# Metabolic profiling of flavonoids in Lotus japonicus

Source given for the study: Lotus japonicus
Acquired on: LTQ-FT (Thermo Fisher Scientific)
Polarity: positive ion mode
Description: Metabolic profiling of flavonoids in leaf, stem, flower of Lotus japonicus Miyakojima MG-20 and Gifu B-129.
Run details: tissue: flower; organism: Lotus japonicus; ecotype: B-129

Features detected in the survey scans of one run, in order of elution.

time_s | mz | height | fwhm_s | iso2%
8 | 249.2059 | 4.2e4 | 6 | -
9 | 266.2324 | 2.7e4 | 3 | -
15 | 266.2325 | 2.8e4 | 11 | -
17 | 249.2059 | 4.1e4 | 11 | -
23 | 249.2059 | 4.2e4 | 8 | -
31 | 266.2325 | 2.7e4 | 23 | -
32 | 249.2059 | 4.0e4 | 5 | -
36 | 378.0350 | 1.8e4 | 11 | -
37 | 249.2059 | 3.7e4 | 5 | -
39 | 271.1878 | 1.7e4 | 7 | -
43 | 249.2060 | 3.6e4 | 8 | -
48 | 249.2059 | 4.2e4 | 6 | -
49 | 378.0350 | 2.0e4 | 15 | -
49 | 1124.6358 | 8.4e4 | 4 | -
55 | 266.2325 | 2.4e4 | 8 | -
56 | 249.2059 | 3.5e4 | 7 | -
57 | 376.0381 | 2.3e4 | 24 | -
62 | 249.2059 | 3.7e4 | 7 | -
67 | 1125.6455 | 3.8e4 | 6 | -
69 | 266.2325 | 2.5e4 | 15 | -
70 | 376.0380 | 2.9e4 | 15 | -
75 | 235.1826 | 1.1e5 | 5 | -
75 | 266.2324 | 2.3e4 | 6 | -
77 | 376.0379 | 2.6e4 | 9 | -
79 | 249.2059 | 3.6e4 | 11 | -
80 | 610.2690 | 5.2e4 | 3 | -
84 | 378.0350 | 3.0e4 | 36 | -
86 | 376.0380 | 3.4e4 | 12 | -
86 | 249.2059 | 3.1e4 | 5 | -
86 | 266.2325 | 2.4e4 | 14 | -
93 | 235.1784 | 1.1e5 | 4 | -
93 | 378.0350 | 3.0e4 | 12 | -
93 | 266.2324 | 2.5e4 | 4 | -
99 | 609.2704 | 1.1e5 | 7 | -
99 | 1125.6387 | 6.0e4 | 4 | -
100 | 266.2325 | 2.1e4 | 8 | -
102 | 271.1857 | 1.0e5 | 3 | -
105 | 207.1583 | 1.2e5 | 3 | -
107 | 266.2325 | 2.3e4 | 7 | -
108 | 249.2059 | 3.9e4 | 17 | -
113 | 266.2325 | 2.4e4 | 17 | -
124 | 271.1870 | 1.2e5 | 3 | -
124 | 378.0349 | 3.3e4 | 7 | -
124 | 609.2711 | 9.8e4 | 3 | -
129 | 249.2058 | 3.0e4 | 5 | -
129 | 379.0407 | 2.2e4 | 2 | -
132 | 378.0349 | 2.9e4 | 7 | -
133 | 207.1575 | 8.9e4 | 5 | -
135 | 810.9161 | 8.5e4 | 215 | -
136 | 376.0380 | 3.9e4 | 48 | -
138 | 378.0350 | 3.2e4 | 11 | -
142 | 249.2059 | 3.3e4 | 27 | -
149 | 380.0310 | 3.6e4 | 2 | -
150 | 378.0350 | 3.0e4 | 6 | -
155 | 376.0379 | 3.6e4 | 13 | -
155 | 378.0350 | 3.5e4 | 11 | -
155 | 266.2324 | 2.2e4 | 5 | -
156 | 235.1807 | 9.7e4 | 3 | -
156 | 380.0322 | 3.4e4 | 3 | -
157 | 1120.7280 | 1.7e4 | 219 | -
158 | 271.1899 | 9.3e4 | 3 | -
159 | 816.9848 | 1.7e4 | 103 | -
160 | 376.0380 | 3.4e4 | 19 | -
160 | 235.1797 | 9.9e4 | 3 | -
163 | 609.2725 | 9.1e4 | 3 | -
166 | 266.2324 | 2.3e4 | 4 | -
167 | 1119.7252 | 4.7e4 | 223 | -
167 | 378.0350 | 3.0e4 | 6 | -
168 | 1101.6957 | 1.1e5 | 227 | -
169 | 249.2059 | 3.3e4 | 8 | -
170 | 266.2324 | 2.1e4 | 4 | -
177 | 376.0377 | 2.8e4 | 3 | -
179 | 249.2059 | 3.1e4 | 8 | -
180 | 1102.6991 | 7.0e4 | 227 | -
181 | 1118.7217 | 7.0e4 | 209 | -
181 | 378.0350 | 3.4e4 | 22 | -
184 | 266.2325 | 2.0e4 | 14 | -
187 | 810.3900 | 5.4e4 | 3 | -
188 | 249.2059 | 3.3e4 | 8 | -
188 | 1125.6427 | 4.8e4 | 5 | -
189 | 266.2324 | 2.0e4 | 6 | -
190 | 551.3517 | 2.8e4 | 214 | -
191 | 376.0379 | 3.4e4 | 20 | -
192 | 271.1883 | 1.2e5 | 3 | -
194 | 249.2059 | 2.8e4 | 7 | -
194 | 266.2324 | 1.8e4 | 6 | -
200 | 609.2710 | 1.0e5 | 3 | -
200 | 610.2660 | 3.4e4 | 3 | -
200 | 376.0380 | 3.1e4 | 6 | -
201 | 378.0349 | 3.1e4 | 8 | -
201 | 266.2325 | 1.9e4 | 6 | -
204 | 271.1862 | 1.1e5 | 3 | -
206 | 1125.6381 | 7.4e4 | 3 | -
206 | 540.9436 | 3.3e4 | 3 | -
208 | 249.2060 | 3.2e4 | 17 | -
209 | 378.0349 | 3.3e4 | 4 | -
211 | 266.2323 | 1.9e4 | 5 | -
213 | 814.9875 | 1.8e4 | 112 | -
216 | 1125.6351 | 6.3e4 | 4 | -
217 | 609.2700 | 1.0e5 | 3 | -
218 | 266.2324 | 1.8e4 | 5 | -
222 | 249.2058 | 3.0e4 | 5 | -
224 | 266.2324 | 2.1e4 | 6 | -
226 | 1125.6465 | 5.1e4 | 3 | -
227 | 811.4179 | 3.8e4 | 217 | -
228 | 378.0350 | 3.2e4 | 12 | -
230 | 249.2059 | 2.8e4 | 8 | -
232 | 224.1858 | 1.2e5 | 3 | -
232 | 380.0334 | 3.7e4 | 3 | -
238 | 376.0380 | 3.6e4 | 36 | -
239 | 266.2325 | 2.0e4 | 11 | -
246 | 1125.6425 | 4.9e4 | 4 | -
247 | 249.2059 | 3.0e4 | 8 | -
247 | 1126.6873 | 1.9e4 | 39 | -
248 | 540.6110 | 1.7e4 | 4 | -
249 | 810.4145 | 1.0e5 | 230 | -
250 | 378.0350 | 3.1e4 | 15 | -
250 | 266.2324 | 1.9e4 | 6 | -
251 | 561.8395 | 2.5e4 | 209 | -
252 | 249.2058 | 3.0e4 | 5 | -
255 | 376.0380 | 3.7e4 | 29 | -
255 | 562.3415 | 1.8e4 | 184 | -
260 | 266.2325 | 1.8e4 | 10 | -
263 | 810.3954 | 4.8e4 | 3 | -
263 | 249.2060 | 2.7e4 | 12 | -
263 | 623.9305 | 2.1e4 | 20 | -
264 | 378.0350 | 3.1e4 | 4 | -
264 | 1125.6370 | 6.2e4 | 4 | -
267 | 1246.8538 | 2.0e4 | 20 | -
268 | 1103.7021 | 2.6e4 | 225 | -
269 | 249.2058 | 2.7e4 | 4 | -
270 | 266.2325 | 2.0e4 | 8 | -
271 | 235.1794 | 1.1e5 | 4 | -
271 | 561.8395 | 2.2e4 | 18 | -
272 | 378.0350 | 3.2e4 | 18 | -
273 | 376.0380 | 3.4e4 | 25 | -
276 | 249.2059 | 2.8e4 | 11 | -
279 | 1125.6488 | 5.7e4 | 4 | -
284 | 611.2879 | 2.4e4 | 3 | -
285 | 378.0350 | 2.9e4 | 17 | -
285 | 249.2060 | 1.7e4 | 8 | -
286 | 610.2689 | 3.4e4 | 3 | -
286 | 379.0412 | 2.6e4 | 4 | -
287 | 280.9930 | 1.9e4 | 6 | -
290 | 213.0182 | 1.7e4 | 8 | -
291 | 814.9868 | 2.5e4 | 11 | -
291 | 257.9770 | 2.3e4 | 5 | -
291 | 562.3356 | 1.9e4 | 6 | -
293 | 570.3249 | 4.4e4 | 29 | -
293 | 280.9929 | 3.0e4 | 5 | -
293 | 499.8821 | 1.8e4 | 7 | -
297 | 213.0181 | 2.2e4 | 8 | -
297 | 299.9635 | 2.2e4 | 7 | -
297 | 296.9705 | 2.2e4 | 17 | -
298 | 257.9770 | 2.1e4 | 6 | -
299 | 280.9930 | 3.2e4 | 8 | -
299 | 1185.6502 | 2.0e4 | 12 | -
300 | 816.9839 | 6.4e4 | 3 | -
302 | 299.9635 | 2.7e4 | 6 | -
303 | 570.8266 | 3.1e4 | 21 | -
303 | 562.3363 | 2.0e4 | 5 | -
304 | 333.1584 | 2.0e4 | 17 | -
304 | 249.2071 | 7.7e4 | 3 | -
306 | 299.9636 | 5.2e4 | 11 | -
306 | 213.0181 | 2.1e4 | 6 | -
308 | 480.9801 | 4.0e4 | 3 | -
310 | 610.2832 | 8.6e4 | 16 | -
311 | 280.9928 | 3.2e4 | 6 | -
311 | 333.1582 | 2.2e4 | 11 | -
314 | 315.9411 | 3.5e4 | 5 | -
315 | 257.9771 | 2.0e4 | 5 | -
316 | 570.8268 | 2.5e4 | 6 | -
317 | 265.0154 | 2.1e4 | 19 | -
318 | 315.9412 | 3.6e4 | 6 | -
319 | 333.1584 | 2.4e4 | 5 | -
320 | 1185.6494 | 1.8e4 | 7 | -
322 | 1123.6782 | 2.5e4 | 5 | -
322 | 378.0351 | 2.0e4 | 12 | -
323 | 1101.6948 | 2.0e4 | 5 | -
325 | 249.2051 | 8.2e4 | 3 | -
325 | 376.0382 | 2.6e4 | 8 | -
326 | 569.8267 | 2.6e4 | 13 | -
328 | 304.1502 | 3.7e4 | 5 | -
330 | 1142.6561 | 3.7e4 | 8 | -
331 | 342.8183 | 1.9e4 | 7 | -
332 | 432.7454 | 4.0e4 | 3 | -
332 | 290.8470 | 3.0e4 | 5 | -
333 | 289.1611 | 2.1e4 | 2 | -
333 | 460.7708 | 2.0e4 | 2 | -
333 | 684.6298 | 2.5e4 | 6 | -
333 | 380.7745 | 2.2e4 | 7 | -
337 | 206.8858 | 1.6e4 | 6 | -
338 | 290.8471 | 4.0e4 | 6 | -
339 | 596.6044 | 2.6e4 | 4 | -
340 | 524.6712 | 3.5e4 | 6 | -
340 | 608.6325 | 3.1e4 | 6 | -
340 | 850.4880 | 3.1e4 | 5 | -
340 | 682.5651 | 3.1e4 | 6 | -
340 | 280.8184 | 2.9e4 | 6 | -
340 | 766.5266 | 2.8e4 | 5 | -
